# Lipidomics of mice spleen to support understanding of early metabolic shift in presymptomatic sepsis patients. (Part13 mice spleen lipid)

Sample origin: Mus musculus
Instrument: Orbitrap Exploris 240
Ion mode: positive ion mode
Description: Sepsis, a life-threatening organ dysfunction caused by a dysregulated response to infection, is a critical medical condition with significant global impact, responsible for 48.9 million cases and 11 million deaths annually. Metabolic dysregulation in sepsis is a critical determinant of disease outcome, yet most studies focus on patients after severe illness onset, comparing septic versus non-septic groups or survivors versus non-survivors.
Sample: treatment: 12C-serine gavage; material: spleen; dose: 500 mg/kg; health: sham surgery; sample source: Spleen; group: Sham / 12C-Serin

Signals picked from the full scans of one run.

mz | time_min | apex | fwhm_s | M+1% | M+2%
1151.310 | 14.17 | 2.0e5 | 5 | - | -
844.679 | 14.18 | 1.4e6 | 8 | 58 | -
888.303 | 14.18 | 9.8e5 | 3 | 69 | 77
701.409 | 14.18 | 7.2e5 | 31 | - | -
1272.259 | 14.18 | 3.7e5 | 4 | 53 | -
549.507 | 14.18 | 2.7e5 | 39 | - | -
1268.342 | 14.18 | 2.1e5 | 5 | - | -
611.628 | 14.18 | 1.8e5 | 12 | - | -
841.715 | 14.19 | 4.6e5 | 5 | - | -
994.254 | 14.19 | 4.3e5 | 3 | - | -
614.484 | 14.19 | 2.7e5 | 14 | - | -
759.260 | 14.20 | 1.4e6 | 3 | 48 | -
750.558 | 14.20 | 8.5e5 | 20 | - | -
684.203 | 14.20 | 5.2e5 | 42 | - | -
484.384 | 14.20 | 4.1e5 | 7 | - | -
1085.672 | 14.20 | 3.9e5 | 3 | - | -
848.516 | 14.20 | 3.8e5 | 20 | - | -
556.442 | 14.20 | 3.5e5 | 12 | - | -
440.358 | 14.20 | 2.6e5 | 12 | - | -
720.874 | 14.20 | 2.6e5 | 10 | - | -
660.489 | 14.20 | 2.2e5 | 20 | - | -
1294.164 | 14.21 | 1.7e6 | 3 | 110 | -
1315.293 | 14.21 | 1.7e6 | 3 | 101 | -
1294.566 | 14.21 | 1.6e6 | 3 | - | -
758.258 | 14.21 | 1.5e6 | 3 | - | -
1296.525 | 14.21 | 1.4e6 | 3 | - | -
1261.329 | 14.21 | 1.2e6 | 3 | 52 | 42
764.574 | 14.21 | 1.2e6 | 61 | - | -
1280.366 | 14.21 | 1.1e6 | 9 | 114 | -
1067.643 | 14.21 | 1.1e6 | 3 | 67 | -
1321.378 | 14.21 | 9.4e5 | 4 | - | -
1259.323 | 14.21 | 9.2e5 | 2 | - | -
818.663 | 14.21 | 7.8e5 | 4 | 35 | -
299.062 | 14.21 | 6.0e5 | 4 | - | -
1309.382 | 14.21 | 5.1e5 | 3 | - | -
323.597 | 14.21 | 4.5e5 | 3 | - | -
1388.289 | 14.21 | 4.3e5 | 10 | - | -
323.847 | 14.21 | 4.1e5 | 3 | - | -
285.010 | 14.21 | 3.6e5 | 3 | - | -
468.390 | 14.21 | 3.5e5 | 7 | - | -
445.120 | 14.21 | 3.3e5 | 7 | - | -
875.651 | 14.21 | 2.8e5 | 7 | - | -
324.346 | 14.21 | 2.8e5 | 3 | - | -
1234.373 | 14.21 | 2.7e5 | 8 | - | -
512.416 | 14.21 | 2.7e5 | 175 | - | -
203.086 | 14.22 | 1.1e6 | 5 | - | -
359.029 | 14.22 | 9.5e5 | 3 | - | -
355.070 | 14.22 | 8.3e5 | 3 | - | -
634.614 | 14.22 | 5.5e5 | 3 | - | -
1353.536 | 14.22 | 4.7e5 | 3 | - | -
324.096 | 14.22 | 4.7e5 | 3 | - | -
268.978 | 14.22 | 4.5e5 | 3 | - | -
482.405 | 14.22 | 4.0e5 | 98 | - | -
227.451 | 14.22 | 4.0e5 | 3 | - | -
304.300 | 14.22 | 3.9e5 | 56 | - | -
537.535 | 14.22 | 3.6e5 | 20 | - | -
323.836 | 14.22 | 3.0e5 | 3 | - | -
323.586 | 14.22 | 3.0e5 | 3 | - | -
324.086 | 14.22 | 2.7e5 | 3 | - | -
473.377 | 14.22 | 2.6e5 | 9 | - | -
778.914 | 14.22 | 2.5e5 | 4 | - | -
870.695 | 14.23 | 8.4e5 | 5 | 54 | -
1282.367 | 14.24 | 1.2e6 | 10 | - | -
1200.070 | 14.24 | 5.6e5 | 3 | - | -
1414.376 | 14.24 | 4.1e5 | 4 | - | -
1356.320 | 14.24 | 3.7e5 | 3 | - | -
1413.377 | 14.24 | 2.5e5 | 7 | - | -
1285.363 | 14.25 | 2.2e5 | 3 | - | -
656.619 | 14.26 | 1.9e6 | 3 | 45 | -
642.603 | 14.26 | 1.4e6 | 4 | 41 | -
597.545 | 14.26 | 1.2e6 | 4 | 37 | -
341.305 | 14.26 | 1.1e6 | 3 | 23 | -
687.515 | 14.26 | 9.9e5 | 3 | 58 | -
1232.040 | 14.26 | 9.2e5 | 3 | 73 | 37
313.274 | 14.26 | 9.1e5 | 4 | - | -
670.634 | 14.26 | 6.3e5 | 3 | 38 | -
749.485 | 14.26 | 4.8e5 | 3 | - | -
682.502 | 14.26 | 4.2e5 | 3 | - | -
677.487 | 14.26 | 3.7e5 | 4 | - | -
566.570 | 14.26 | 3.0e5 | 16 | - | -
704.506 | 14.26 | 2.7e5 | 4 | - | -
758.222 | 14.26 | 2.4e5 | 16 | - | -
817.472 | 14.26 | 2.3e5 | 3 | - | -
740.640 | 14.26 | 2.2e5 | 5 | - | -
936.567 | 14.26 | 2.0e5 | 16 | - | -
921.714 | 14.26 | 2.0e5 | 3 | - | -
672.411 | 14.26 | 1.8e5 | 29 | - | -
640.588 | 14.27 | 7.4e5 | 6 | 44 | -
1309.299 | 14.27 | 3.2e5 | 4 | 106 | 74
950.803 | 14.27 | 2.9e5 | 9 | - | -
496.421 | 14.27 | 2.6e5 | 14 | - | -
755.501 | 14.27 | 2.6e5 | 3 | - | -
1273.255 | 14.27 | 2.5e5 | 5 | - | -
760.463 | 14.27 | 2.4e5 | 34 | 69 | -
1278.406 | 14.27 | 1.8e5 | 3 | - | -
1356.833 | 14.27 | 1.8e5 | 3 | - | -
657.587 | 14.27 | 1.7e5 | 3 | - | -
750.408 | 14.29 | 1.2e6 | 5 | 54 | 54
778.590 | 14.29 | 6.9e5 | 7 | 43 | -
1098.320 | 14.29 | 3.3e5 | 3 | 103 | 109
476.306 | 14.29 | 2.7e5 | 21 | - | -
1341.331 | 14.29 | 2.5e5 | 3 | - | -
1242.080 | 14.29 | 2.3e5 | 3 | 92 | -
894.695 | 14.30 | 1.4e6 | 5 | 52 | -
1112.339 | 14.30 | 1.0e6 | 4 | 100 | -
645.544 | 14.30 | 5.8e5 | 5 | 39 | -
1085.307 | 14.30 | 5.7e5 | 4 | 83 | 53
1144.274 | 14.30 | 5.1e5 | 9 | - | -
1084.305 | 14.30 | 5.0e5 | 4 | - | -
1146.266 | 14.30 | 4.7e5 | 7 | 69 | -
1142.384 | 14.31 | 1.7e6 | 4 | 101 | 90
1156.387 | 14.31 | 1.6e6 | 4 | 82 | 70
721.596 | 14.31 | 1.5e6 | 4 | 43 | -
716.641 | 14.31 | 9.3e5 | 4 | 52 | -
1155.381 | 14.31 | 8.9e5 | 4 | - | -
299.062 | 14.31 | 4.4e5 | 3 | - | -
1141.366 | 14.31 | 4.0e5 | 3 | - | -
1116.515 | 14.31 | 3.8e5 | 3 | - | -
681.604 | 14.31 | 3.2e5 | 3 | - | -
624.237 | 14.31 | 3.1e5 | 11 | - | -
661.518 | 14.31 | 2.5e5 | 4 | - | -
1422.276 | 14.31 | 2.4e5 | 3 | - | -
772.700 | 14.31 | 2.2e5 | 3 | - | -
1039.267 | 14.31 | 2.0e5 | 3 | - | -
1193.253 | 14.31 | 1.9e5 | 8 | - | -
963.711 | 14.31 | 1.8e5 | 5 | 78 | -
1123.241 | 14.32 | 2.7e5 | 9 | - | -
798.592 | 14.32 | 2.5e5 | 3 | - | -
1186.358 | 14.33 | 8.2e5 | 3 | 112 | -
950.285 | 14.33 | 3.6e5 | 3 | 63 | 47
671.558 | 14.33 | 1.7e5 | 3 | - | -
744.593 | 14.34 | 1.8e6 | 4 | 54 | 15
749.548 | 14.34 | 1.1e6 | 4 | 65 | -
1010.325 | 14.34 | 5.6e5 | 3 | 86 | 94
800.655 | 14.34 | 4.4e5 | 3 | 64 | -
772.624 | 14.34 | 4.1e5 | 4 | 53 | -
765.522 | 14.34 | 3.9e5 | 3 | 66 | -
786.640 | 14.34 | 2.9e5 | 3 | 70 | -
727.568 | 14.34 | 2.8e5 | 3 | - | -
774.358 | 14.35 | 5.8e5 | 3 | 34 | -
1282.299 | 14.35 | 3.1e5 | 3 | - | -
1333.221 | 14.35 | 1.9e5 | 20 | - | -
681.484 | 14.36 | 2.8e5 | 48 | - | -
728.569 | 14.36 | 2.4e5 | 5 | - | -
942.202 | 14.36 | 2.0e5 | 5 | - | -
1368.269 | 14.37 | 2.2e5 | 10 | - | -
784.666 | 14.37 | 1.9e5 | 12 | 48 | -
720.874 | 14.37 | 1.7e5 | 16 | - | -
1318.232 | 14.38 | 1.6e6 | 3 | 91 | 38
870.695 | 14.38 | 9.9e5 | 5 | 53 | 17
772.274 | 14.38 | 8.8e5 | 4 | 73 | 67
693.689 | 14.38 | 6.0e5 | 4 | 48 | -
735.734 | 14.38 | 3.5e5 | 3 | 39 | -
749.750 | 14.38 | 3.3e5 | 4 | 52 | -
738.597 | 14.38 | 2.4e5 | 3 | - | -
732.581 | 14.38 | 2.3e5 | 3 | - | -
692.666 | 14.38 | 2.3e5 | 3 | - | -
706.683 | 14.39 | 4.7e5 | 3 | - | -
1477.243 | 14.39 | 4.4e5 | 33 | - | -
1292.216 | 14.39 | 3.0e5 | 3 | - | -
1481.242 | 14.39 | 2.6e5 | 19 | - | -
1371.269 | 14.39 | 2.1e5 | 10 | 69 | -
774.564 | 14.39 | 1.9e5 | 5 | - | -
1334.211 | 14.39 | 1.7e5 | 3 | - | -
695.703 | 14.41 | 1.8e6 | 4 | 53 | 11
604.603 | 14.41 | 1.6e6 | 4 | 45 | 10
892.244 | 14.41 | 1.4e6 | 4 | 80 | 66
660.570 | 14.41 | 4.2e5 | 4 | 50 | -
1232.273 | 14.41 | 3.3e5 | 3 | 112 | -
1179.210 | 14.41 | 2.1e5 | 3 | 63 | -
885.787 | 14.41 | 2.0e5 | 3 | - | -
712.645 | 14.41 | 1.8e5 | 16 | - | -
850.655 | 14.42 | 4.4e5 | 4 | 51 | 68
656.583 | 14.42 | 4.2e5 | 9 | 52 | -
794.687 | 14.42 | 4.0e5 | 5 | 63 | -
681.689 | 14.42 | 2.8e5 | 3 | 51 | -
1176.210 | 14.42 | 2.7e5 | 4 | 115 | -
661.538 | 14.42 | 1.8e5 | 8 | - | -
1295.285 | 14.43 | 3.4e5 | 14 | 93 | -
1354.255 | 14.43 | 3.4e5 | 8 | 118 | 78
1472.339 | 14.43 | 3.0e5 | 24 | - | -
818.719 | 14.43 | 1.8e5 | 3 | - | -
906.260 | 14.44 | 1.9e6 | 3 | 78 | 66
1263.357 | 14.44 | 1.0e6 | 4 | 94 | 75
1262.356 | 14.44 | 7.7e5 | 3 | - | -
288.922 | 14.44 | 6.6e5 | 57 | - | -
1478.241 | 14.44 | 5.6e5 | 28 | - | -
1308.401 | 14.44 | 2.0e5 | 6 | 82 | -
396.332 | 14.44 | 1.9e5 | 21 | - | -
1369.212 | 14.45 | 1.1e6 | 3 | 133 | -
1372.205 | 14.45 | 8.4e5 | 3 | - | -
359.029 | 14.45 | 4.6e5 | 3 | - | -
526.431 | 14.45 | 3.9e5 | 422 | 31 | -
299.062 | 14.45 | 3.8e5 | 5 | - | -
1476.241 | 14.45 | 3.7e5 | 21 | - | -
1353.358 | 14.45 | 3.4e5 | 3 | 110 | 108
818.264 | 14.45 | 3.4e5 | 3 | 72 | -
1112.343 | 14.45 | 3.0e5 | 3 | - | -
804.489 | 14.45 | 2.8e5 | 51 | - | -
570.458 | 14.45 | 2.8e5 | 405 | - | -
